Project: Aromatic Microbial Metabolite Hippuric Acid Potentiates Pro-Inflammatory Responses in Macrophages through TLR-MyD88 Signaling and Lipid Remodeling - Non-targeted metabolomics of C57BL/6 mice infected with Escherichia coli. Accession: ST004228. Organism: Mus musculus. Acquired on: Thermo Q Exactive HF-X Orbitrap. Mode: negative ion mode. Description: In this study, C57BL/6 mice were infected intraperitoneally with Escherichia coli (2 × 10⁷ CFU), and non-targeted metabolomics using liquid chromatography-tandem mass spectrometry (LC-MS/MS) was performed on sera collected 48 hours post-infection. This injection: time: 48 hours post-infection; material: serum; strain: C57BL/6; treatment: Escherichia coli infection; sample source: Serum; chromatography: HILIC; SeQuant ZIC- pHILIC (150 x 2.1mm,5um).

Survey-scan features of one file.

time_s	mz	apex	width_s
574	383.6615	3.2e5	13
574	194.0129	2.9e5	9
574	334.9471	2.2e5	10
575	248.9839	1.2e6	10
575	326.9613	6.6e5	11
575	343.0202	5.4e5	7
575	212.9628	4.3e5	9
575	333.0595	3.3e5	8
576	73.0295	4.6e6	4
576	138.0196	2.2e6	8
576	446.1186	3.8e5	7
576	174.0125	2.7e5	9
577	93.0346	3.2e6	30
577	174.9567	2.0e6	18
577	101.0608	1.1e6	34
577	203.0675	8.4e5	9
577	111.0087	5.1e5	10
577	196.0705	3.8e5	10
577	270.9319	3.4e5	9
577	346.1023	3.0e5	7
577	256.0941	2.8e5	9
577	185.0568	2.5e5	10
577	769.8365	2.1e5	9
578	84.0091	3.9e6	4
578	296.0865	5.5e5	8
578	899.8825	2.5e5	10
578	349.1844	2.3e5	7
579	124.0073	3.0e6	4
579	172.9579	2.8e6	9
579	80.9747	2.4e6	6
579	143.9156	1.0e6	4
579	117.0297	9.6e5	7
579	117.0155	7.0e5	6
579	232.9248	7.0e5	4
579	117.0118	5.6e5	8
579	117.0252	4.9e5	7
579	179.0562	4.1e5	6
579	85.9996	3.8e5	42
579	116.6516	3.6e5	9
579	115.9208	3.4e5	6
579	117.3888	3.3e5	9
579	211.0014	2.4e5	9
579	135.9709	2.1e5	35
580	410.9632	2.7e5	7
582	306.9894	4.5e5	7
582	216.9447	4.1e5	8
582	139.0012	3.6e5	8
582	270.9683	2.1e5	7
583	272.8835	1.4e6	25
583	135.0299	1.0e6	29
583	324.9456	7.0e5	8
583	350.8608	4.0e5	19
583	273.8833	3.7e5	24
583	192.9114	3.2e5	26
583	117.9286	2.6e5	27
583	420.9339	2.2e5	7
584	253.0502	1.8e6	9
584	89.0244	1.5e6	9
584	85.0295	1.1e6	5
584	246.9682	9.0e5	10
584	174.9470	2.9e5	9
584	342.9562	2.4e5	8
585	219.1756	3.9e6	17
585	96.9697	3.7e6	37
585	168.9908	2.7e6	9
585	91.0221	1.6e6	3
585	103.0401	1.2e6	6
585	195.9059	7.6e5	29
585	300.0491	4.9e5	9
585	258.0385	3.8e5	8
585	268.9163	2.7e5	8
585	405.9624	2.1e5	9
586	328.9812	3.9e6	9
586	96.9697	3.6e6	16
586	251.0038	2.4e6	9
586	406.9586	7.8e5	9
586	250.0074	5.7e5	9
586	261.0076	5.2e5	10
586	317.0281	5.0e5	8
586	198.9544	4.0e5	28
586	169.0119	3.9e5	8
586	246.9554	3.9e5	9
586	329.9802	3.5e5	10
586	303.0532	3.4e5	6
586	330.9782	2.5e5	9
586	276.9318	2.2e5	25
586	396.8654	2.2e5	19
587	116.9286	2.3e6	5
587	247.0309	1.4e6	5
587	327.9849	9.7e5	9
588	85.0295	1.9e6	7
588	210.0287	5.6e5	9
588	258.9212	4.7e5	25
588	122.0247	3.0e5	15
588	222.0079	2.8e5	8
589	84.0091	3.4e6	17
589	91.0221	1.6e6	9
589	157.1234	1.6e6	47
589	320.9953	3.4e5	9
591	239.0168	2.4e6	10
591	166.0146	6.1e5	10
591	233.0781	5.1e5	9
591	260.9987	3.7e5	9
592	193.0355	3.0e6	16
592	247.0310	2.3e6	8
592	239.0345	5.6e5	10
592	156.9461	5.6e5	8
593	76.9701	8.2e5	11
593	167.0211	3.6e5	6
593	269.0129	3.5e5	10
593	227.9370	2.3e5	9
594	115.0764	1.1e6	6
594	124.0074	6.1e5	11
594	210.0079	4.2e5	10
594	344.9761	3.4e5	10
594	244.9397	2.8e5	9
594	166.0178	2.5e5	9
595	219.1756	3.8e6	11
595	93.0346	3.1e6	5
595	116.9286	2.1e6	5
595	105.0378	1.9e6	8
595	143.1078	1.6e6	17
595	75.0088	7.4e5	52
595	336.8987	5.5e5	25
595	149.0276	3.0e5	10
595	136.9914	2.7e5	9
595	396.9572	2.1e5	10
596	84.0091	3.3e6	5
596	174.9567	2.6e6	17
596	138.0197	2.3e6	15
596	172.9580	1.7e6	6
596	166.9962	6.3e5	8
596	318.9797	3.2e5	13
597	229.0120	2.9e6	16
597	260.0890	3.5e5	10
601	219.1756	3.5e6	8
601	89.0245	1.5e6	8
602	96.9697	4.3e6	6
602	116.9286	2.4e6	8
602	172.9580	2.4e6	6
602	154.9474	4.1e5	26
602	306.9895	3.5e5	14
602	196.9387	2.4e5	24
602	295.9667	2.3e5	6
603	133.0143	3.3e6	3
603	179.0562	3.0e6	6
603	140.0119	2.7e6	7
603	78.9591	2.3e6	6
603	177.0406	9.5e5	7
603	361.0076	6.1e5	6
603	170.9970	5.6e5	35
603	158.9521	3.9e5	8
603	283.0301	3.3e5	7
603	217.9893	3.2e5	7
603	167.0211	3.1e5	6
604	174.9471	3.5e6	5
604	333.0596	1.8e6	7
604	234.9237	4.3e5	29
604	424.0498	3.9e5	7
604	279.0724	2.3e5	8
605	135.0299	1.6e6	8
605	252.9246	1.5e6	6
605	101.0608	1.1e6	25
605	234.9139	1.1e6	6
605	312.8915	5.5e5	6
605	330.9020	5.0e5	6
605	467.0917	2.8e5	9
607	176.9360	1.7e6	3
607	157.0143	1.3e6	9
607	314.8804	1.1e6	6
607	274.8725	7.3e5	5
607	277.0332	4.6e5	6
607	314.9657	4.1e5	7
607	326.9890	3.0e5	7
607	296.8696	3.0e5	6
607	237.9888	2.9e5	10
607	374.8471	2.6e5	6
607	80.9652	2.3e5	49
608	196.8950	2.9e6	9
608	115.0037	2.8e6	5
608	138.0197	2.4e6	15
608	236.9029	1.1e6	11
608	356.8619	2.7e5	32
609	174.9567	3.7e6	14
609	93.0346	3.4e6	23
609	89.0245	2.5e6	5
609	334.8799	1.6e6	11
609	143.1077	1.6e6	31
609	216.9286	1.2e6	16
609	115.0764	1.2e6	16
609	308.0578	4.2e5	40
609	394.8467	3.5e5	8
609	272.9476	2.1e5	18
609	454.8389	2.1e5	12
610	176.9360	2.9e6	18
610	292.9237	1.4e6	10
610	314.9056	7.8e5	15
610	412.8826	3.9e5	12
610	198.9180	2.5e5	31
610	412.8704	2.2e5	10
611	133.0113	1.8e6	9
611	414.8463	7.9e5	10
611	238.9771	3.9e5	10
611	512.8235	3.6e5	9
612	71.0138	4.5e5	7
613	219.1756	3.9e6	18
613	89.0244	3.2e6	7
613	275.0219	2.1e6	7
613	230.9916	1.4e6	11
613	274.0255	5.2e5	7
613	386.9696	3.4e5	8
613	252.9732	2.5e5	9
613	132.5686	2.3e5	9
614	308.9922	5.0e5	8
614	316.9544	5.0e5	17
614	331.9479	3.0e5	9
614	98.9739	2.7e5	20
614	72.9931	2.6e5	10
614	133.4621	2.4e5	8
616	578.9783	1.1e6	14
616	71.0138	7.5e5	6
616	425.9750	3.0e5	11
616	232.9396	2.5e5	11
617	138.0196	2.2e6	6
617	239.9967	8.2e5	11
617	133.0032	3.4e5	10
617	484.9931	3.3e5	12
618	481.0010	4.3e6	12
618	133.0176	9.2e5	8
618	368.0595	7.5e5	12
618	240.9946	4.5e5	10
618	523.0583	3.6e5	14
619	194.9059	8.1e5	6
619	423.9794	6.3e5	12
619	274.1412	5.2e5	10
619	236.9882	4.3e5	24
620	138.0197	2.2e6	5
620	91.0221	1.6e6	19
620	207.0147	9.0e5	6
620	328.9740	2.4e5	11
622	152.9863	8.1e5	5
624	135.0299	3.7e6	9
624	207.0148	1.2e6	6
624	259.0226	1.1e6	18
624	289.0333	1.1e6	9
624	216.9286	9.5e5	6
624	351.0573	6.6e5	9
624	147.0299	3.1e5	9
625	116.9286	1.8e6	5
625	115.0765	1.1e6	15
625	426.0655	2.1e5	7
626	254.9136	3.2e6	17
626	152.9864	2.1e6	8
626	156.9461	9.6e5	7
627	216.9287	9.9e5	17
627	80.9652	2.3e5	9
629	89.0245	1.4e6	18
629	296.8697	2.5e5	22
630	78.9591	3.7e6	8
630	196.8951	3.5e6	14
630	274.8726	1.6e6	26
630	314.8805	1.3e6	18
630	156.9462	1.2e6	14
630	289.1157	6.1e5	8
630	352.8500	3.8e5	24
630	178.8844	3.3e5	25
630	374.8472	2.7e5	23
630	403.1475	2.5e5	9
632	93.0346	3.1e6	45
632	91.0221	1.5e6	16
632	234.9140	1.3e6	14
633	197.8951	3.3e5	30
633	338.8876	2.2e5	29
634	96.9605	7.3e5	8
634	330.9020	6.3e5	32
635	174.9472	3.9e6	16
635	116.9286	3.3e6	10
635	96.9772	3.5e5	21
635	390.8690	2.1e5	30
636	80.9652	2.3e5	113
636	132.0303	2.3e5	10
637	133.0143	2.8e6	5
637	157.1235	1.5e6	9
637	312.8915	8.6e5	31
637	175.0361	6.6e5	8
637	118.9515	2.7e5	42
638	115.0765	1.1e6	10
638	253.9241	2.1e5	32
640	84.0091	4.1e6	48
640	172.9580	1.5e6	22
640	167.0211	8.8e5	8
640	147.0300	6.3e5	33
640	103.9990	6.2e5	167
640	143.9157	6.1e5	10
640	134.0176	5.4e5	5
640	145.0143	5.3e5	5
640	100.9856	4.4e5	43
640	124.0074	3.0e5	5
640	134.9234	3.0e5	5
640	230.9971	2.9e5	5
640	144.9755	2.4e5	52
640	232.9249	2.4e5	6
641	76.9701	6.0e5	27
641	170.9970	5.8e5	43
642	252.9246	1.9e6	31
642	272.8836	1.3e6	32
642	195.9060	1.1e6	32
642	558.0654	7.6e5	16
642	192.9115	3.8e5	33
642	348.9125	3.3e5	31
642	350.8609	2.5e5	29
642	273.8834	2.3e5	33
643	259.0227	3.4e6	6
643	209.0305	1.4e6	6
643	337.0002	3.6e5	9
643	275.0888	2.9e5	8
644	116.9286	3.6e6	24
644	356.9998	3.1e5	8
646	78.9591	2.1e6	14
648	209.0305	1.6e6	10
648	143.1078	1.5e6	13
648	262.9632	2.6e5	17
649	313.0044	1.1e6	13
649	115.0765	1.0e6	7
649	390.9819	4.5e5	14
649	294.9157	2.8e5	41
649	312.0080	2.7e5	13
650	191.0199	1.8e6	13
651	78.9590	1.7e6	6
651	96.9603	1.1e6	16
651	303.0837	9.7e5	9
651	168.9814	7.3e5	9
651	285.0731	3.5e5	7
651	265.1482	2.3e5	40
651	250.0396	2.1e5	8
653	117.9287	4.0e5	33
654	146.0459	9.7e5	8
654	190.0359	4.3e5	9
657	611.1460	2.8e6	8
657	91.0221	1.6e6	22
657	157.1235	1.5e6	18
657	334.0266	3.0e5	9
657	226.9421	2.9e5	9
657	633.1284	2.3e5	8
658	84.0092	3.5e6	6
658	667.0663	2.5e6	8
658	138.0197	2.1e6	23
658	184.9858	1.7e6	16
658	289.0681	1.1e6	6
658	305.0691	8.7e5	9
658	333.0290	6.4e5	9
658	205.0355	4.6e5	10
658	271.0575	3.4e5	7
659	191.0199	2.7e6	9
659	234.9237	2.5e6	5
660	252.9343	9.1e5	7
660	314.8901	7.5e5	6
660	274.1412	5.0e5	9
660	330.9117	3.4e5	6
660	312.9011	2.4e5	6
661	96.9601	3.5e6	5
661	165.0406	1.6e6	9
661	196.9387	1.2e6	15
661	372.9029	1.1e6	8
661	129.0193	8.2e5	5
661	272.9335	7.3e5	8
661	75.0088	5.8e5	175
661	302.1472	2.7e5	9
661	334.8491	2.3e5	5
662	88.9881	2.9e6	5
662	214.9369	2.4e6	5
662	392.8774	2.0e6	7
662	94.9903	1.0e6	3
662	374.8667	7.4e5	8
662	360.9502	5.1e5	6
662	275.8822	4.5e5	7
662	282.9533	2.9e5	8
662	256.8717	2.4e5	6
664	351.0572	3.7e6	9
664	726.7963	1.8e6	7
664	176.9608	1.7e6	5
664	101.0608	1.2e6	145
664	115.0764	1.1e6	18
664	85.0295	1.1e6	6
664	548.8675	8.4e5	9
664	548.8550	6.9e5	10
664	550.8314	6.4e5	10
664	448.8982	3.9e5	7
664	174.9766	2.3e5	3
664	272.8879	2.2e5	7
665	78.9591	3.8e6	6
665	89.0244	1.3e6	36
665	358.9069	7.4e5	9
665	534.8712	3.0e5	9
665	724.8186	2.8e5	8
665	902.7601	2.4e5	10
666	88.9881	4.0e6	7
666	93.0346	3.2e6	8
666	106.9647	6.0e5	15
666	158.9504	4.0e5	105
